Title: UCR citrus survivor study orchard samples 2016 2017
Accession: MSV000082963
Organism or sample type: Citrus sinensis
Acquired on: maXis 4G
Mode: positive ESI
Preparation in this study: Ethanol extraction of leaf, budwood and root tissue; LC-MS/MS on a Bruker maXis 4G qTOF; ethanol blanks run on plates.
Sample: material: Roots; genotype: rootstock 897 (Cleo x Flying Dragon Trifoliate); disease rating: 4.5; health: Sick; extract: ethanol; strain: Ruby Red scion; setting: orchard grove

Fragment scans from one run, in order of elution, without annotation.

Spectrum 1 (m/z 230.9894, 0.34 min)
strong (>30%): 119.052 142.085 157.990 158.977 160.972 175.036 176.042 214.060 215.059 219.968 221.001 229.089 229.150 230.986

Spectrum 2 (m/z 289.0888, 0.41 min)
strong (>30%): 289.087
medium (5-30%): 127.036 203.054
weak (<5%): 113.959 116.072 132.959 138.042 185.041 202.059 229.094 237.019 251.061 259.988 277.020

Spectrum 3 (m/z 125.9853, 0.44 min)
strong (>30%): 84.959 102.970
medium (5-30%): 78.995 82.062 85.957 97.029

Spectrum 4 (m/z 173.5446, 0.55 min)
strong (>30%): 171.040
medium (5-30%): 90.011 132.006 137.031 142.984 143.002 148.037 151.029 162.035
weak (<5%): 88.013 124.011 128.987 144.027 161.010

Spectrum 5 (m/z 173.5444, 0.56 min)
strong (>30%): 162.036 171.042
medium (5-30%): 85.028 119.083 125.162 127.038 128.057 132.006 142.986 148.026 150.016 153.032 158.093 163.962

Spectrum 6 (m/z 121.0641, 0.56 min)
strong (>30%): 121.062
medium (5-30%): 78.984 96.994 103.055

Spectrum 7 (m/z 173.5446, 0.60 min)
strong (>30%): 171.042
medium (5-30%): 115.005 115.963 123.027 127.035 128.024 137.029 139.033 150.016 151.026 153.031 155.075 162.037 163.042

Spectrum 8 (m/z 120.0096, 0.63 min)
strong (>30%): 96.994 120.011
medium (5-30%): 78.984 114.026 116.012

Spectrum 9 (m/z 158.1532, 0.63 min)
strong (>30%): 125.001 158.153
medium (5-30%): 98.094 116.981 133.980 142.947 142.982 143.984 152.998
weak (<5%): 106.990 140.145 153.954

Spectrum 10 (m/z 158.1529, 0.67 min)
strong (>30%): 158.155
medium (5-30%): 106.962 106.988 125.004 133.944 133.977 134.158 142.982 143.967
weak (<5%): 95.975 98.089 137.038 141.151 143.014

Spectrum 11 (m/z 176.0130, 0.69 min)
strong (>30%): 160.075
medium (5-30%): 99.003 101.021 106.991 133.066 157.016 158.004 159.096 159.967 160.107 164.075

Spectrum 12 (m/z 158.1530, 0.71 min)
strong (>30%): 133.979 158.154
medium (5-30%): 95.973 106.992 116.977 124.972 125.002 134.975 135.070 135.948 142.982 143.985 151.988
weak (<5%): 114.971

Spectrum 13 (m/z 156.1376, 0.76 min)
strong (>30%): 156.140
medium (5-30%): 98.097 115.969 116.984 124.027 124.978 125.002 128.021 133.980 137.987 140.143 142.992
weak (<5%): 113.967

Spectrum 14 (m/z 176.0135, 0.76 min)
strong (>30%): 96.992 106.991 129.019 151.932 155.956 157.943 176.015
medium (5-30%): 124.996 156.958 158.005 158.087

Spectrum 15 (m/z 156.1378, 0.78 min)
strong (>30%): 98.095 106.992 125.006 133.977 142.981 156.140
medium (5-30%): 81.067 113.964 116.982 124.973 127.006 138.047

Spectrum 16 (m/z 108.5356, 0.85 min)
strong (>30%): 98.511
medium (5-30%): 78.995 87.004 95.987 96.514 97.511 98.539
weak (<5%): 98.677

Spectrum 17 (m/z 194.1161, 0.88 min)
strong (>30%): 194.120
medium (5-30%): 119.014 129.023 135.042 154.965 165.043
weak (<5%): 170.973

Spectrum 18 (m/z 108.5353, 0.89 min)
strong (>30%): 98.512
medium (5-30%): 87.003 89.509 103.996

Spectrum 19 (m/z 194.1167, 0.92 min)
strong (>30%): 194.121
medium (5-30%): 107.048 135.043 152.956 161.038 162.968 164.983 165.056 170.033 171.008 171.946 174.983 177.130

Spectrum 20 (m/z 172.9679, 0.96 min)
strong (>30%): 143.992 150.014 156.960
medium (5-30%): 84.958 112.078 125.983 145.948 149.936 151.053 152.011 162.010 163.962 169.983

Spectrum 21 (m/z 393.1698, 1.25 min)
strong (>30%): 189.078 232.095 234.112 393.169
medium (5-30%): 143.037 144.099 230.924 234.071 245.131 246.085 279.070 284.018 358.043 361.113

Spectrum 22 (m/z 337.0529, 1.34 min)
strong (>30%): 337.052
medium (5-30%): 176.069 294.920
weak (<5%): 130.049 148.010 177.115 212.059 218.986 221.085 260.970 305.052 319.040 327.038 335.159

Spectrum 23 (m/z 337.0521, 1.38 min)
strong (>30%): 147.044 337.053
weak (<5%): 105.032 119.042 121.104 147.021 157.086 161.132 163.051 165.982 255.106 276.911 287.932 335.063

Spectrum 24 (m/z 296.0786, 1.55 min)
strong (>30%): 163.038 273.062
medium (5-30%): 164.040 201.009 219.018 237.028 255.049 264.056 291.033
weak (<5%): 110.975 131.001 146.996 161.011 282.069

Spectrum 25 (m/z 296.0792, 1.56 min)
strong (>30%): 163.039 273.062
medium (5-30%): 98.975 105.036 161.012 164.041 203.020 219.015 237.030 264.059
weak (<5%): 170.997 182.997 255.015 274.068

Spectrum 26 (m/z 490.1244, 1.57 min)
strong (>30%): 163.039 325.092 490.125
medium (5-30%): 85.029 164.043 179.033 180.037 193.048 237.028 326.095 331.100 471.150
weak (<5%): 219.015 435.127

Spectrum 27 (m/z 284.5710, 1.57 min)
strong (>30%): 163.036 264.061 273.064
medium (5-30%): 85.028 112.989 131.004 137.060 164.043 164.964 183.003 189.020 200.035 274.080 282.071

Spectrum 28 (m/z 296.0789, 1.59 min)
strong (>30%): 105.033 163.039 273.060
medium (5-30%): 119.050 158.997 163.002 164.044 191.239 219.017 237.035 262.035 266.056 274.069 277.077

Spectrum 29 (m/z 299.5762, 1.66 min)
strong (>30%): 279.062
medium (5-30%): 85.028 133.032 193.050 194.050 219.016 249.958 260.046 264.977 270.056 280.067 285.017 288.072 297.068

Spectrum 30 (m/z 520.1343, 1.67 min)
strong (>30%): 193.049 520.135
medium (5-30%): 85.029 194.054 209.044 215.032 331.098 355.101 356.105
weak (<5%): 178.025 201.006 285.027 339.041 501.151

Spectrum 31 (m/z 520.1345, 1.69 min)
strong (>30%): 193.049 209.043 215.030 355.099
medium (5-30%): 147.070 207.068 214.997 219.020 331.095 371.093 393.102 418.080 436.030 478.067

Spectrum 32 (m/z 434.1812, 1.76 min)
strong (>30%): 434.180
medium (5-30%): 121.026 121.066 122.034 127.036 145.046 151.037 178.054 179.075 205.077 205.158 218.100 233.994 364.026

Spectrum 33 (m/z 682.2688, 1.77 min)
strong (>30%): 207.066 682.271
medium (5-30%): 121.064 152.109 203.176 208.068 209.072 224.081 228.091 351.105 369.113 502.082 617.501 641.688

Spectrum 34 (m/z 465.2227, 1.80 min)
strong (>30%): 176.070 465.221
medium (5-30%): 121.065 127.040 151.036 152.109 161.133 190.085 191.090 218.081 271.072 289.053 290.346 448.164

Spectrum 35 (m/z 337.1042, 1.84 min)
strong (>30%): 337.107
medium (5-30%): 91.056 119.046 141.070 147.050 176.068 191.032 255.053 258.907 299.053 312.931 316.092 324.090 335.074

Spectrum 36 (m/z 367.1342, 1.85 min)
strong (>30%): 367.136
medium (5-30%): 117.030 147.044 161.130 187.111 203.069 207.066 223.109 263.123 286.073 315.058 325.997 329.976 365.139

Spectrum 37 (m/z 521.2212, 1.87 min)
strong (>30%): 223.097
medium (5-30%): 121.027 122.032 207.065 224.097 367.132 385.151 386.151
weak (<5%): 137.061 137.084 202.087 349.144 359.177 393.078

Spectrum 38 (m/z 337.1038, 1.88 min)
strong (>30%): 337.104
medium (5-30%): 76.036 86.097 170.986 177.057 215.059 229.109 232.093 243.991 251.072 265.102 294.070 294.912 323.052

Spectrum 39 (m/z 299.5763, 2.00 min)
strong (>30%): 193.048 288.069
medium (5-30%): 128.964 150.035 178.027 179.021 186.962 200.988 215.040 219.020 222.053 270.056 273.021 289.072

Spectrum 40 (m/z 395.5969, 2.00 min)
strong (>30%): 193.051 220.062
medium (5-30%): 120.083 142.995 147.051 178.025 221.077 238.072 291.062 338.873 343.078 355.109 374.090 386.107

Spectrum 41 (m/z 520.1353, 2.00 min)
strong (>30%): 193.049 355.100 520.134
medium (5-30%): 194.053 215.032 331.099 375.081
weak (<5%): 225.150 230.036 285.031 294.052 302.050 303.017 356.103

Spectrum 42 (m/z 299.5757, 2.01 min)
strong (>30%): 193.049 288.068
medium (5-30%): 137.058 163.040 194.054 203.019 219.022 270.051 279.059 288.103 291.037
weak (<5%): 275.043 286.066 292.032

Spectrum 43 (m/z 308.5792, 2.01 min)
strong (>30%): 193.050 288.068
medium (5-30%): 125.064 149.014 158.998 159.029 194.057 203.022 219.018 229.093 237.028 261.056 279.062 300.076

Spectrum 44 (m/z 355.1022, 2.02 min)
strong (>30%): 193.051
medium (5-30%): 147.043 159.100 182.980 196.145 207.063 231.936 241.942 273.117 289.990 304.085 309.093 321.032 353.037

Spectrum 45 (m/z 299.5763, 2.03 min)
strong (>30%): 193.050
medium (5-30%): 81.035 98.976 133.034 173.031 175.043 176.987 177.013 191.022 200.082 233.080 279.098 281.134 288.100

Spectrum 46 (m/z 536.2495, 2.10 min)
strong (>30%): 536.248
medium (5-30%): 121.028 121.062 152.107 223.094 367.135
weak (<5%): 145.052 207.140 209.152 221.080 225.148 229.089 385.140 430.887

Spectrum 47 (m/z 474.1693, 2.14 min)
strong (>30%): 185.098 430.179 474.170
medium (5-30%): 126.024 127.032 186.102 203.071 209.080 245.082 431.180 432.174
weak (<5%): 191.072 204.096 371.105

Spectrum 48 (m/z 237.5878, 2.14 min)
strong (>30%): 203.070 230.097
medium (5-30%): 127.012 127.032 129.035 147.041 168.926 175.037 186.102 187.040 187.112 204.075 220.107 231.098

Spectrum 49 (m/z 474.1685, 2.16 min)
strong (>30%): 127.032 185.097 186.104 203.070 225.147 430.182 474.166
medium (5-30%): 129.020 167.072 177.052 187.101 207.132 209.080 223.015

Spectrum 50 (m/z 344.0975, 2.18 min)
strong (>30%): 134.060
medium (5-30%): 135.062 344.096
weak (<5%): 78.047 91.052 105.039 106.062 116.047 152.079 153.050 181.047 249.106 288.110 342.115

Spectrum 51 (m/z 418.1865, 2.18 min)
strong (>30%): 121.065 134.059 188.073 418.187
medium (5-30%): 152.107 189.009 201.180 242.072 242.114 258.114 260.097 300.088 359.085 402.119

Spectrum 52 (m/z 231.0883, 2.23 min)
strong (>30%): 231.088
medium (5-30%): 109.027 109.090 138.987 150.059 156.027 159.038 170.059 174.095 188.069 191.083 207.054 209.100 221.039

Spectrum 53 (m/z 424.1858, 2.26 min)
strong (>30%): 225.147 243.159
medium (5-30%): 85.028 127.041 145.053 151.078 175.040 179.146 207.137 226.150 243.067 281.105 359.133 406.169

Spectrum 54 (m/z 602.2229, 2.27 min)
strong (>30%): 207.066 396.164 602.220
medium (5-30%): 119.046 147.044 175.042 208.068 234.112 244.096 267.938 285.118 319.029 368.165 397.173

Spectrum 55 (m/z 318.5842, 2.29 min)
strong (>30%): 307.076
medium (5-30%): 85.029 149.057 201.012 203.069 219.018 229.032 237.026 245.079 259.006 282.978 298.064 308.081 316.082

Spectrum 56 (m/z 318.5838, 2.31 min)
strong (>30%): 175.038 307.075 316.078
medium (5-30%): 183.065 187.044 222.079 227.075 227.211 237.031 245.078 289.061 289.099 298.073 302.068

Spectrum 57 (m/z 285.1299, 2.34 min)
strong (>30%): 285.130
medium (5-30%): 142.012 161.130 181.040 185.057 187.065 187.134 214.050 220.056 227.094 257.086 264.078 275.073 279.340

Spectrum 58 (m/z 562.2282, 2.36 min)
strong (>30%): 160.076 194.118 207.065 559.227 560.230 562.231
medium (5-30%): 148.076 175.041 176.045 191.117 208.066 219.066 351.112 366.136

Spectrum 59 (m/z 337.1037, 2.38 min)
strong (>30%): 337.103
medium (5-30%): 184.075 238.082 239.025 245.093 264.895 271.106 279.031 294.921 296.079 312.914 315.089 319.056 319.191

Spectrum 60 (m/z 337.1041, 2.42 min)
strong (>30%): 337.103
medium (5-30%): 205.032 258.098 294.914 335.143
weak (<5%): 143.088 177.031 226.052 234.126 234.991 247.032 263.090 289.072 313.064
